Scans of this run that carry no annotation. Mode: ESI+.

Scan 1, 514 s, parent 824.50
Peak m/z:
794.485,798.484,800.464,800.838,803.158,803.493,803.821,804.156,804.479,804.823,805.471,806.473,807.495,808.501,808.832,808.995,809.490,810.491,811.479,813.478,816.487,816.993,817.476,818.471,819.478,820.530,821.528,822.519
norm. int.:
23,29,23,22,22,23,49,47,48,27,25,29,57,63,47,28,32,31,36,29,32,22,29,25,22,100,61,35

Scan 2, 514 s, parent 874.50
Peak m/z:
820.533,821.534,838.541,839.544,840.534,840.853,841.182,841.521,843.024,843.522,849.519,850.515,855.511,860.525,861.527,862.522,863.526,864.032,864.412,864.525,865.035,865.415,866.408,869.525,871.529,872.030,872.532,872.865
norm. int.:
18,10,57,35,13,7,9,9,8,10,9,8,12,100,47,20,14,14,50,8,9,23,9,7,7,10,17,8

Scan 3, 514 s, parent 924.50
Peak m/z:
897.551,898.555,901.523,902.361,902.509,903.368,903.522,904.366,904.545,905.048,905.546,907.537,909.544,910.546,911.529,915.225,915.550,916.548,917.531,918.560,919.564,920.060,920.466,920.562,921.451,921.560,922.444,922.557
norm. int.:
19,19,18,100,17,44,18,21,23,17,25,16,28,30,25,18,28,16,16,46,50,32,69,21,71,22,33,18

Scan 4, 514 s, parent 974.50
Peak m/z:
931.608,932.607,947.578,949.611,950.608,951.055,951.592,952.258,952.587,953.367,953.585,954.106,954.586,957.543,958.053,958.534,959.037,959.394,959.545,960.077,960.399,960.574,961.573,962.562,965.558,967.592,971.597,972.606
norm. int.:
5,9,5,19,25,4,15,5,10,5,5,5,7,11,5,9,5,12,14,4,4,7,13,5,5,5,100,56

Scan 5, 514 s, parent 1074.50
Peak m/z:
1050.478,1051.479,1052.485,1053.479,1054.619,1055.626,1056.617,1058.406,1059.407,1060.403,1060.674,1061.672,1062.645,1068.625,1069.099,1069.597,1070.601,1072.458
norm. int.:
57,100,36,11,10,5,4,24,18,9,15,12,8,5,4,5,11,22

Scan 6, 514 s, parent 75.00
Peak m/z:
51.025,53.003,53.041,58.026,59.049,60.045,60.986,61.036,67.992,69.046
norm. int.:
7,11,9,5,100,8,5,18,5,16

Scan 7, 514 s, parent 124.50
Peak m/z:
51.023,55.055,58.064,59.048,59.071,65.038,66.036,70.065,72.079,73.065,77.037,84.044,84.080,84.958,91.052,92.046,93.031,105.069,107.055,108.074,109.010,109.067,114.065,114.089,116.071,118.085,121.027,122.095
norm. int.:
8,10,67,37,18,26,9,20,8,10,9,11,7,6,11,7,9,8,9,7,7,6,8,9,7,100,14,7

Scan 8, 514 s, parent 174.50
Peak m/z:
67.054,70.064,84.959,91.053,107.046,110.066,115.059,120.082,130.084,133.065,135.044,135.098,144.079,147.078,149.022,152.071,153.084,155.107,156.085,157.084,159.073,161.100,162.114,163.037,163.116,170.097,171.092,172.114
norm. int.:
21,21,28,21,22,22,24,22,26,30,49,22,24,24,77,32,20,37,22,20,24,36,100,40,34,27,27,23

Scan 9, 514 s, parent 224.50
Peak m/z:
77.037,91.054,93.067,111.113,120.079,121.029,129.071,133.098,144.087,145.102,146.061,149.023,155.065,158.029,159.066,161.096,165.055,177.127,205.100,205.158,211.141,212.135,214.086,215.086,217.108,219.171,220.179,222.114
norm. int.:
14,18,20,22,18,18,13,16,21,15,14,86,15,16,35,13,22,18,16,100,26,25,14,14,14,21,41,14

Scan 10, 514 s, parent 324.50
Peak m/z:
86.060,89.060,120.080,121.083,133.087,166.085,177.112,267.149,296.188,313.155,314.161
norm. int.:
8,8,100,14,7,12,4,4,4,36,8

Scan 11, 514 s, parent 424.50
Peak m/z:
86.059,124.077,150.091,176.106,198.138,202.121,209.131,225.163,235.143,241.166,242.153,255.160,261.160,283.189,287.175,297.684,310.214,313.190,368.245,372.227,395.270,410.770,411.272,411.774,414.235,416.251,419.775,420.277
norm. int.:
50,10,15,19,31,10,11,10,11,26,20,37,22,20,24,20,28,13,11,11,13,100,62,23,13,17,40,23

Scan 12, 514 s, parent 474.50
Peak m/z:
86.059,147.048,211.146,242.153,254.175,255.160,261.161,268.168,287.176,296.200,296.699,297.687,310.694,341.015,409.227,423.782,429.085,445.120,446.124,453.206,454.264,460.290,461.295,462.283,466.306,466.806,467.226,467.309
norm. int.:
15,19,13,11,18,21,12,16,11,47,18,11,21,20,11,12,12,19,12,12,10,10,18,16,100,82,15,20

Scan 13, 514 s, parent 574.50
Peak m/z:
120.080,133.085,177.088,289.149,322.212,324.153,364.740,489.229,505.336,547.332,548.330,550.344,556.352,561.343,562.346,563.362,564.243,564.358,565.232,565.360,565.727,566.232,566.361,569.313,570.318,571.345,572.363,572.863
norm. int.:
25,15,47,14,12,16,17,15,20,55,21,12,12,12,17,23,22,100,37,40,35,17,11,50,20,13,35,20

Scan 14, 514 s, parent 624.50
Peak m/z:
89.059,133.085,173.131,177.111,235.143,258.185,261.160,287.176,343.236,428.290,513.343,514.342,591.360,592.363,598.394,599.398,600.396,608.383,609.387,610.180,610.391,613.341,614.346,615.369,616.404,617.408,618.408,619.387
norm. int.:
6,14,9,10,8,18,11,8,10,11,17,7,42,15,99,44,11,74,35,7,12,48,16,8,100,57,18,7

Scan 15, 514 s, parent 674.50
Peak m/z:
175.108,289.150,389.128,418.191,446.146,489.230,490.231,543.163,561.183,602.314,603.315,646.271,654.362,655.282,655.367,655.780,656.288,656.368,657.369,666.274,666.773,667.271
norm. int.:
10,16,5,15,4,25,7,4,8,11,4,6,100,24,25,21,5,16,5,14,11,5

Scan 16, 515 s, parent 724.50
Peak m/z:
175.107,284.201,289.149,418.190,489.231,539.355,602.310,624.411,625.411,645.329,701.780,709.464,709.769,710.464,711.455,712.188,712.423,713.338,714.337,714.426,715.305,716.294,721.775,722.277
norm. int.:
8,10,16,15,24,8,10,15,8,10,8,100,9,50,16,11,12,39,10,9,13,9,13,8

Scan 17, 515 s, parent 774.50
Peak m/z:
750.461,750.769,751.466,752.459,752.787,753.467,760.786,761.476,761.806,762.142,762.458,765.433,766.439,766.807,767.139,767.451,768.447,769.461
norm. int.:
35,5,16,7,5,5,6,8,8,6,5,100,51,8,7,23,9,5

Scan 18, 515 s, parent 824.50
Peak m/z:
794.486,798.490,798.828,799.160,799.493,800.481,803.487,803.823,804.155,804.487,805.479,806.484,807.498,807.992,808.496,808.829,808.992,809.495,810.490,811.488,812.483,815.493,816.482,817.480,818.495,820.525,821.527,822.508
norm. int.:
26,33,25,21,29,23,24,47,45,45,22,24,49,22,54,34,29,31,30,24,21,25,34,32,20,100,62,27

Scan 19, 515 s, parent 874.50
Peak m/z:
820.534,821.526,838.538,839.546,840.526,840.849,841.179,841.515,843.021,843.520,850.519,851.514,855.507,860.525,861.526,862.525,863.524,864.026,864.409,864.514,865.026,865.412,865.514,866.409,869.516,872.027,872.535,874.503
norm. int.:
9,6,33,19,11,5,7,9,5,5,9,5,9,100,54,18,11,9,34,8,7,16,5,9,5,6,13,7

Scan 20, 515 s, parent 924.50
Peak m/z:
898.546,899.062,901.518,902.366,903.007,903.370,904.369,904.542,905.536,906.542,907.454,909.551,910.014,910.524,911.541,914.898,915.221,915.543,916.533,917.527,918.552,919.563,920.063,920.456,920.558,921.451,921.575,922.451
norm. int.:
16,13,11,100,13,50,24,20,18,19,14,16,14,19,17,15,14,24,16,13,39,38,25,58,22,66,12,30

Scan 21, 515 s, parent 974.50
Peak m/z:
931.594,932.603,949.604,950.606,951.051,951.606,951.924,952.563,953.080,953.359,953.558,954.086,954.362,954.585,957.551,958.050,958.537,959.383,959.542,960.384,960.551,961.574,962.535,964.554,965.532,966.528,971.593,972.599
norm. int.:
5,8,15,21,4,16,4,7,4,15,6,6,10,5,8,7,10,12,13,5,9,6,5,5,5,4,100,63

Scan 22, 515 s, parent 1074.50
Peak m/z:
1042.666,1050.471,1051.477,1052.474,1053.471,1054.615,1055.616,1056.644,1058.412,1059.399,1060.399,1060.671,1061.653,1062.106,1068.604,1069.088,1069.602,1070.110,1070.611,1071.078,1071.584,1072.455
norm. int.:
4,63,100,45,11,11,10,5,23,17,9,18,14,5,8,6,5,5,10,5,9,25

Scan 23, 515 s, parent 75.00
Peak m/z:
53.002,57.031,59.049,60.050,60.082,61.036,69.044
norm. int.:
9,4,100,12,5,17,12

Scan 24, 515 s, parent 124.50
Peak m/z:
55.053,58.064,59.048,59.071,60.049,65.037,67.052,69.070,70.063,72.080,73.064,77.038,84.041,84.080,84.957,86.095,91.054,103.054,109.008,109.071,114.091,115.041,116.065,118.085,119.090,120.085,121.029,122.095
norm. int.:
5,41,38,18,5,13,13,8,14,12,12,7,7,7,9,5,10,6,10,11,6,6,7,100,9,7,19,5

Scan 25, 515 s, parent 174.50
Peak m/z:
59.051,73.066,77.040,84.959,91.057,103.042,107.051,109.102,110.064,111.080,117.063,120.080,132.087,133.067,135.047,143.075,149.025,150.028,152.073,152.143,155.106,157.089,158.097,162.114,163.040,163.123,170.097,171.097
norm. int.:
26,27,24,28,25,28,37,35,29,30,26,27,30,33,65,24,91,26,27,31,30,52,42,100,58,29,51,35

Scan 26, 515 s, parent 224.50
Peak m/z:
70.068,91.054,93.071,118.066,121.029,121.067,129.072,141.002,145.098,146.062,147.084,149.025,159.067,165.055,173.084,177.056,177.132,188.074,195.118,205.093,205.158,206.163,211.145,212.154,217.109,219.179,220.180,222.116
norm. int.:
17,26,23,14,14,16,15,18,14,17,15,100,51,36,15,27,16,18,14,18,85,15,14,14,25,23,32,32

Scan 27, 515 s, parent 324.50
Peak m/z:
86.060,89.059,120.081,121.083,133.085,166.085,177.113,287.173,296.182,300.205,313.156,314.158
norm. int.:
7,4,100,11,7,9,5,4,5,5,28,5

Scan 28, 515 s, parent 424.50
Peak m/z:
86.059,124.077,150.092,176.108,198.140,202.124,209.129,225.164,235.144,241.167,242.154,255.162,261.159,283.193,287.177,297.690,310.217,313.190,368.246,395.271,410.774,411.274,411.774,415.260,416.252,419.262,419.780,420.280
norm. int.:
33,8,14,17,22,11,9,10,15,18,17,32,19,18,15,16,18,12,11,10,100,55,17,9,13,9,43,17

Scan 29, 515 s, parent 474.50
Peak m/z:
86.061,147.050,211.145,235.145,254.174,255.161,261.158,268.168,287.176,296.202,296.703,297.688,310.695,341.022,409.226,423.782,424.281,429.090,445.121,451.204,459.295,461.298,462.279,465.290,466.308,466.810,467.234,467.313
norm. int.:
16,13,10,7,12,17,16,13,12,43,16,9,16,14,8,10,8,8,14,9,9,18,9,11,100,70,11,24

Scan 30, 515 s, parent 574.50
Peak m/z:
120.082,133.087,177.088,324.156,364.744,489.234,505.335,520.703,547.335,548.335,550.330,551.340,555.279,562.337,563.363,564.241,564.361,565.227,565.364,565.725,566.234,566.350,569.317,570.322,571.258,572.260,572.362,572.867
norm. int.:
44,22,61,21,24,16,23,16,54,20,29,17,27,17,29,21,100,64,31,37,16,16,52,25,73,31,40,23

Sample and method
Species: Homo sapiens
Mass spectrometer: TripleTOF 5600+
Material: serum
Clinical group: NASH without carcinoma
Method: SWATH positive mode
Dataset: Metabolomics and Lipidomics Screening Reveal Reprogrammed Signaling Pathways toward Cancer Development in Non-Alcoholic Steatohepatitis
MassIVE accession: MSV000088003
